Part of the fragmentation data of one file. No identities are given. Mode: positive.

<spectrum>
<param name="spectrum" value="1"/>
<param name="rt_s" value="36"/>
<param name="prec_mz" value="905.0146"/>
<m_z>268.9986 228.9836 186.9954 392.9897 433.0042 104.9923 515.0076 331.0045 474.9927 556.9954</m_z>
<ab>100 55 48 29 28 22 19 18 18 15</ab>
</spectrum>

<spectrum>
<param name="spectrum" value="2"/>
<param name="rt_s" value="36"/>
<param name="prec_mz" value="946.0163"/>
<m_z>268.9986 228.9836 186.9954 392.9894 433.0043 515.0073 474.9923 556.9952 104.9923 289.9934</m_z>
<ab>100 69 45 42 33 25 21 20 19 16</ab>
</spectrum>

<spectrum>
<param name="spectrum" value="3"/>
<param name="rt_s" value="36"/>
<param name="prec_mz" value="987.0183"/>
<m_z>268.9986 228.9835 186.9954 433.0042 392.9893 328.9267 104.9922 330.9219 556.9949 515.0070</m_z>
<ab>100 52 48 34 31 24 24 22 21 21</ab>
</spectrum>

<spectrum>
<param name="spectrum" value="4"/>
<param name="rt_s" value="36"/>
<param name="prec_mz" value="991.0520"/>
<m_z>268.9984 186.9953 104.9923 244.9541 515.0062 433.0042 246.9510 80.9479 191.0769 408.9592</m_z>
<ab>100 72 59 31 16 16 15 12 11 6</ab>
</spectrum>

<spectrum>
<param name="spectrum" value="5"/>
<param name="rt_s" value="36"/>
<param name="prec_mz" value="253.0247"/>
<m_z>104.9924 171.0218 186.9956</m_z>
<ab>100 21 4</ab>
</spectrum>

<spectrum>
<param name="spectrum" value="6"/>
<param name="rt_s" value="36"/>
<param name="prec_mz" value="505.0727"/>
<m_z>177.0611 341.0672 259.0644 104.9923 186.9955 246.9236</m_z>
<ab>100 20 13 6 3 3</ab>
</spectrum>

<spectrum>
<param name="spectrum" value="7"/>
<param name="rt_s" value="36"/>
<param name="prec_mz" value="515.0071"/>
<m_z>268.9989 186.9956 104.9924 351.0016</m_z>
<ab>100 80 52 2</ab>
</spectrum>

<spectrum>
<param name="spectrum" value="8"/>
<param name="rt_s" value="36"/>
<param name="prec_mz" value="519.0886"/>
<m_z>191.0767 355.0829 273.0800</m_z>
<ab>100 19 9</ab>
</spectrum>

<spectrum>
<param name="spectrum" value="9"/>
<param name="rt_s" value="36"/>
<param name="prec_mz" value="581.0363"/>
<m_z>268.9988 186.9955 104.9924 253.0250 171.0217 177.0611 417.0264 191.0767 351.0034 335.0307</m_z>
<ab>100 82 63 15 7 5 5 4 3 3</ab>
</spectrum>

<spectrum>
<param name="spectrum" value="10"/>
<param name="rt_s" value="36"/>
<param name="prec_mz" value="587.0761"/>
<m_z>177.0611 341.0671 104.9923 259.0643 186.9955 268.9986 328.9266 246.9235 191.0767 330.9221</m_z>
<ab>100 49 19 16 13 9 7 7 4 4</ab>
</spectrum>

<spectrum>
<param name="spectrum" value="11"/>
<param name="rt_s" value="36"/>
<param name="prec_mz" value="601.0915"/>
<m_z>191.0768 355.0830 273.0801</m_z>
<ab>100 49 11</ab>
</spectrum>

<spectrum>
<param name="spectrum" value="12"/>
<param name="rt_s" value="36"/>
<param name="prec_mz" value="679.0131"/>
<m_z>268.9987 186.9955 104.9924 433.0044 351.0015 515.0068</m_z>
<ab>100 70 35 25 9 3</ab>
</spectrum>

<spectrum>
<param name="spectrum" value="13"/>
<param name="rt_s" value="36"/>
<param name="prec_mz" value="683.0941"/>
<m_z>191.0767 355.0828 273.0800 519.0885 186.9955 437.0856 268.9988</m_z>
<ab>100 53 12 4 3 3 2</ab>
</spectrum>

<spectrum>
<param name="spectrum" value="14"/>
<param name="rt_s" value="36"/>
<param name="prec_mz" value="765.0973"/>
<m_z>191.0767 355.0828 273.0801 519.0888 437.0857 186.9953 268.9984 104.9924 601.0903</m_z>
<ab>100 72 15 13 7 6 5 4 3</ab>
</spectrum>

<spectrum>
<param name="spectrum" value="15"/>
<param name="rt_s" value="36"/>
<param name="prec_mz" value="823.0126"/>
<m_z>268.9986 228.9836 186.9954 330.9221 392.9893 104.9923 433.0042 328.9265 412.9286 331.0041</m_z>
<ab>100 65 58 30 30 28 25 24 21 19</ab>
</spectrum>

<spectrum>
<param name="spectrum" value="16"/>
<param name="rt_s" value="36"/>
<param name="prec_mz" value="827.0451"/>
<m_z>268.9986 186.9954 433.0043 104.9923 515.0071 417.0297 351.0014 499.0322 253.0246 171.0219</m_z>
<ab>100 63 30 25 14 11 10 9 8 3</ab>
</spectrum>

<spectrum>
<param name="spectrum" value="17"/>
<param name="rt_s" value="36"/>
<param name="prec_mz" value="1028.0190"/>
<m_z>268.9987 186.9954 104.9924 433.0042 228.9835 515.0073 244.9541 191.0767 392.9894 474.9943</m_z>
<ab>100 51 30 27 20 18 17 15 11 8</ab>
</spectrum>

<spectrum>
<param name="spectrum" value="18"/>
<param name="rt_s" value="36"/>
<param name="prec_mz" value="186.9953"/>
<m_z>104.9924</m_z>
<ab>100</ab>
</spectrum>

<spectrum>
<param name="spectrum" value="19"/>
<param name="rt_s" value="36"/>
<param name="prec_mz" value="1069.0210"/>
<m_z>268.9985 186.9954 104.9923 355.0829 433.0040 191.0767 228.9835 515.0076 328.9266 494.9319</m_z>
<ab>100 51 29 27 26 26 19 17 13 13</ab>
</spectrum>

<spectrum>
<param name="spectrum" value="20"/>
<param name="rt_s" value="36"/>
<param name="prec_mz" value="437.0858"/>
<m_z>191.0768 355.0829 273.0799 104.9924</m_z>
<ab>100 14 8 2</ab>
</spectrum>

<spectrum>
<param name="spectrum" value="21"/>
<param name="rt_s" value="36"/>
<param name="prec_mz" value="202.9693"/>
<m_z>82.9450 120.9663 119.0190 161.0661 143.0771 137.0292 101.0086 179.0752 161.0290 139.9971</m_z>
<ab>100 89 50 24 17 13 10 10 8 8</ab>
</spectrum>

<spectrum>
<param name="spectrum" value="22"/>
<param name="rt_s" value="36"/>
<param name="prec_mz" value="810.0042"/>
<m_z>268.9984 186.9953 104.9923 191.0766 246.9511 244.9542 260.9279 284.9724 177.0607 433.0043</m_z>
<ab>100 90 76 23 22 20 18 10 10 9</ab>
</spectrum>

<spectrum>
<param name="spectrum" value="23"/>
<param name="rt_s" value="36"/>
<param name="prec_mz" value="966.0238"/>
<m_z>244.9540 268.9986 104.9923 186.9954 80.9479 246.9509 96.9218 191.0768 220.9093 433.0044</m_z>
<ab>100 89 88 79 52 35 17 15 15 15</ab>
</spectrum>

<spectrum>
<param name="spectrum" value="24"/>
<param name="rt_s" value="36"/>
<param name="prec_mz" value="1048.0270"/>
<m_z>268.9986 433.0042 515.0070 186.9954 104.9923 351.0014 228.9836 597.0103 679.0135 392.9895</m_z>
<ab>100 42 36 35 13 10 9 9 7 5</ab>
</spectrum>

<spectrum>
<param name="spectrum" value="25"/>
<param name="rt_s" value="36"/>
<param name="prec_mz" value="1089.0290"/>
<m_z>268.9985 515.0069 186.9953 433.0042 104.9923 597.0100 351.0012 679.0128</m_z>
<ab>100 44 43 40 13 11 8 5</ab>
</spectrum>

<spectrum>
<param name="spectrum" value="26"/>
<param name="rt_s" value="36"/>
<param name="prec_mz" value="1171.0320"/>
<m_z>268.9985 515.0070 433.0043 186.9953 679.0131 597.0101 351.0014 104.9923 761.0158</m_z>
<ab>100 49 46 23 15 14 10 6 5</ab>
</spectrum>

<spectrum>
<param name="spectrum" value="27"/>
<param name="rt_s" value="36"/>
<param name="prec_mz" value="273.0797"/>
<m_z>96.9219 98.9190 191.0405 191.0766 80.9479 215.0098 214.0065 134.0189 156.8776 154.8805</m_z>
<ab>100 36 17 12 12 8 6 2 2 2</ab>
</spectrum>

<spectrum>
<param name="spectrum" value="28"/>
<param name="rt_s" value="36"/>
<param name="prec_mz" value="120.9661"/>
<m_z>79.0181 107.6131 116.5034 57.4922 63.3164 58.4130 87.2859 62.4408</m_z>
<ab>100 59 58 50 48 47 46 46</ab>
</spectrum>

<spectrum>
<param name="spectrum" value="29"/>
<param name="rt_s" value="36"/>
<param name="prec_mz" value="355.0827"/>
<m_z>191.0768 273.0803</m_z>
<ab>100 3</ab>
</spectrum>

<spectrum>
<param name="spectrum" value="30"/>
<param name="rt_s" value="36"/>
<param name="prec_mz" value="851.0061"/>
<m_z>268.9987 186.9955 104.9923 191.0768 244.9541 246.9513 433.0041 355.0820 270.0026 228.9837</m_z>
<ab>100 95 68 28 25 19 12 12 9 9</ab>
</spectrum>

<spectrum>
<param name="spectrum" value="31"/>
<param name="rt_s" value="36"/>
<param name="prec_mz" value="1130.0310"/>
<m_z>268.9985 433.0043 515.0071 186.9953 104.9923 351.0015 597.0102 679.0130 228.9836 270.0018</m_z>
<ab>100 40 36 29 10 10 9 8 6 4</ab>
</spectrum>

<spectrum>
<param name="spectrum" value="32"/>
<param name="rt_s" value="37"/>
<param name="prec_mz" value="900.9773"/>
<m_z>244.9542 80.9479 104.9923 220.9096 246.9512 186.9954 268.9987 222.9067 420.8270 82.9450</m_z>
<ab>100 56 38 34 30 29 28 26 20 18</ab>
</spectrum>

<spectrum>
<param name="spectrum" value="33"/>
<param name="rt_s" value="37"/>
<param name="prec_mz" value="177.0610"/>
<m_z>177.0612 116.9861 98.9754 134.9965</m_z>
<ab>100 2 2 1</ab>
</spectrum>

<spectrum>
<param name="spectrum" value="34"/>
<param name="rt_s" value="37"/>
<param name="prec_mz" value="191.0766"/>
<m_z>191.0768 173.0299 62.9818</m_z>
<ab>100 20 4</ab>
</spectrum>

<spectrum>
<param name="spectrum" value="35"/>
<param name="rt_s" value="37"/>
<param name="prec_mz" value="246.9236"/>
<m_z>82.9450 104.9924 164.9207 186.9956 164.9480 80.9479</m_z>
<ab>100 66 7 7 6 3</ab>
</spectrum>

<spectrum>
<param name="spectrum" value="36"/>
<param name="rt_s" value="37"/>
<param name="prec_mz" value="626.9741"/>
<m_z>104.9922 186.9953 328.9264 268.9984 410.9292 492.9316 246.9235 574.9345 164.9203 270.0020</m_z>
<ab>100 88 68 68 35 35 34 24 7 4</ab>
</spectrum>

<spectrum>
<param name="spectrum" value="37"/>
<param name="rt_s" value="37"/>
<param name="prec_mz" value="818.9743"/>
<m_z>244.9540 80.9478 220.9095 222.9065 104.9923 246.9509 82.9449 280.8652 420.8265 256.8208</m_z>
<ab>100 80 56 39 39 32 28 27 27 25</ab>
</spectrum>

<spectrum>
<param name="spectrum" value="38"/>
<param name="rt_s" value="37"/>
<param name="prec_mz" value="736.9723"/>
<m_z>80.9479 244.9541 220.9096 222.9066 104.9923 82.9449 256.8209 246.9510 280.8653 186.9955</m_z>
<ab>100 91 60 44 42 34 29 27 26 26</ab>
</spectrum>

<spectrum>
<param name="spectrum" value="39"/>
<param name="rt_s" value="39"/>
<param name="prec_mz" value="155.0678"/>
<m_z>96.9219 155.0679 138.0527 110.0714 138.0164 137.0683 141.0932</m_z>
<ab>100 53 37 23 15 6 6</ab>
</spectrum>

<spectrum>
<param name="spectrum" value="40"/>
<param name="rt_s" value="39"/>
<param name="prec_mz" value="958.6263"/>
<m_z>80.9479 244.9543 220.9097 96.9218 104.9923 256.8210 82.9450 222.9067 246.9512 254.8239</m_z>
<ab>100 88 53 45 35 33 32 31 26 21</ab>
</spectrum>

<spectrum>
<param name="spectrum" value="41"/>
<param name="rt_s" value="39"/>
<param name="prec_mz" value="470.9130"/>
<m_z>191.0406 96.9219 246.9514 82.9450 104.9925 80.9480 160.0347 270.9813 213.0226 186.9957</m_z>
<ab>100 76 74 66 59 32 30 29 25 23</ab>
</spectrum>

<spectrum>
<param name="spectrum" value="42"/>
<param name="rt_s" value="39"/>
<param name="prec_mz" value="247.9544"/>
<m_z>82.9449 104.9924 105.9957 187.9988 80.9479 164.9480 165.9515</m_z>
<ab>100 44 32 6 3 3 2</ab>
</spectrum>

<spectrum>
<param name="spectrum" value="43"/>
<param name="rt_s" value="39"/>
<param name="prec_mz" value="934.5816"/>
<m_z>244.9545 80.9480 104.9924 186.9955 268.9992 220.9101 96.9220 82.9450 134.0189 191.0407</m_z>
<ab>100 78 57 34 31 30 27 25 25 24</ab>
</spectrum>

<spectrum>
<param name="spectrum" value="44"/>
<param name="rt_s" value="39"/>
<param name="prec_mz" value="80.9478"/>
<m_z>80.9479</m_z>
<ab>100</ab>
</spectrum>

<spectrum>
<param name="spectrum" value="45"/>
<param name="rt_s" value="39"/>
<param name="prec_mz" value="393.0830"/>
<m_z>393.0833 160.0346 135.0030 80.9479 96.9219 219.0831 98.9191 161.0380 82.9449 132.9872</m_z>
<ab>100 88 55 34 31 29 27 22 16 7</ab>
</spectrum>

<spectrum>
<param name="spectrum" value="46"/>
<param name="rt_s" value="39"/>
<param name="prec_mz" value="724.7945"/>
<m_z>244.9540 80.9479 104.9923 160.0345 220.9096 246.9509 186.9954 82.9449 191.0403 96.9218</m_z>
<ab>100 86 46 34 30 28 26 24 24 21</ab>
</spectrum>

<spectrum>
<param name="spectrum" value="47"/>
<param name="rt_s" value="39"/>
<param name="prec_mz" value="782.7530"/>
<m_z>80.9479 256.8208 254.8238 196.8651 258.8180 432.6933 198.8622 430.6966 160.0343 82.9449</m_z>
<ab>100 93 59 39 39 38 35 34 32 30</ab>
</spectrum>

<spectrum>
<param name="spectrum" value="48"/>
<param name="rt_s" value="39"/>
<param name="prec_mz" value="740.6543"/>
<m_z>80.9478 104.9923 244.9541 134.0188 96.9217 82.9449 220.9095 191.0403 186.9953 120.0031</m_z>
<ab>100 51 50 48 35 32 32 26 24 22</ab>
</spectrum>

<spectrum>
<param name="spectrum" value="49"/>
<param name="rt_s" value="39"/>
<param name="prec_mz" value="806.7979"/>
<m_z>80.9479 256.8209 160.0346 254.8240 191.0403 258.8182 220.9097 82.9450 198.8624 222.9065</m_z>
<ab>100 76 59 45 42 33 33 31 30 27</ab>
</spectrum>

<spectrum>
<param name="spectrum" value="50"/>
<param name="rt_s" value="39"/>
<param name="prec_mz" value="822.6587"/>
<m_z>80.9479 96.9218 104.9923 244.9542 134.0188 82.9449 220.9096 120.0032 191.0405 222.9067</m_z>
<ab>100 59 53 47 46 38 34 28 26 19</ab>
</spectrum>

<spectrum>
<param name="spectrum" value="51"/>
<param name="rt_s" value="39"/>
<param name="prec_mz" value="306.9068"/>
<m_z>191.0405 82.9450 191.0768 104.9924 80.9479 246.9514 224.9038 186.9956 219.9449 132.0033</m_z>
<ab>100 68 32 29 10 7 4 4 3 3</ab>
</spectrum>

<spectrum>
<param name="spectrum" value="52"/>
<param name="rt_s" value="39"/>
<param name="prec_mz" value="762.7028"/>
<m_z>80.9479 96.9219 104.9924 244.9540 134.0189 82.9449 191.0402 98.9190 220.9097 120.0033</m_z>
<ab>100 48 41 40 37 32 27 24 20 19</ab>
</spectrum>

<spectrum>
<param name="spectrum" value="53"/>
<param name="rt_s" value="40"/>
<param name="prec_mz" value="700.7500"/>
<m_z>244.9540 80.9478 104.9923 220.9096 246.9510 222.9066 186.9956 420.8263 160.0346 242.8914</m_z>
<ab>100 76 46 44 24 24 21 21 20 19</ab>
</spectrum>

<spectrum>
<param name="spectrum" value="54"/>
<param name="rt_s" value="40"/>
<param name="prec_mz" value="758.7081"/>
<m_z>191.0404 80.9478 96.9219 160.0347 254.8238 135.0029 177.0609 177.0248 256.8208 82.9450</m_z>
<ab>100 98 56 50 36 32 31 27 27 27</ab>
</spectrum>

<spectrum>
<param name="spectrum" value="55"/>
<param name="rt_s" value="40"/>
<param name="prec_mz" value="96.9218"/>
<m_z>96.9219</m_z>
<ab>100</ab>
</spectrum>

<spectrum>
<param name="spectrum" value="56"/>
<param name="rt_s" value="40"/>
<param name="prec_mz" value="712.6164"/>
<m_z>191.0404 80.9479 132.9871 364.9152 135.0029 306.9581 306.7653 480.8328 164.0294 256.8213</m_z>
<ab>100 43 24 22 16 12 12 11 10 9</ab>
</spectrum>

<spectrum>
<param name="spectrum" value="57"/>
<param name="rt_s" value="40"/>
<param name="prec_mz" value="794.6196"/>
<m_z>96.9218 270.7978 80.9479 562.5872 446.6701 444.6743 254.8239 272.7954 212.8390 386.7156</m_z>
<ab>100 33 28 26 21 19 16 16 14 13</ab>
</spectrum>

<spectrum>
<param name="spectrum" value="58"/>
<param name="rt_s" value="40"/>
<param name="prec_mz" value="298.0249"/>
<m_z>134.0188 158.0301 120.0032 216.0223 80.9479</m_z>
<ab>100 7 3 3 3</ab>
</spectrum>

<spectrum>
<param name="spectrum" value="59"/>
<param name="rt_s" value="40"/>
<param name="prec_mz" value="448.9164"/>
<m_z>191.0405 96.9219 135.0030 80.9479 82.9450 104.9925 132.9874 98.9190 246.9510 270.9813</m_z>
<ab>100 38 30 24 24 16 16 13 12 11</ab>
</spectrum>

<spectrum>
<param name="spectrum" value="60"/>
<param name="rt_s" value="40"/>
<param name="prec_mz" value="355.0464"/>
<m_z>191.0405 160.0347 80.9479 96.9219 98.9191 213.0228 296.8956 295.0260 132.9873 238.9375</m_z>
<ab>100 34 24 24 10 8 6 5 5 3</ab>
</spectrum>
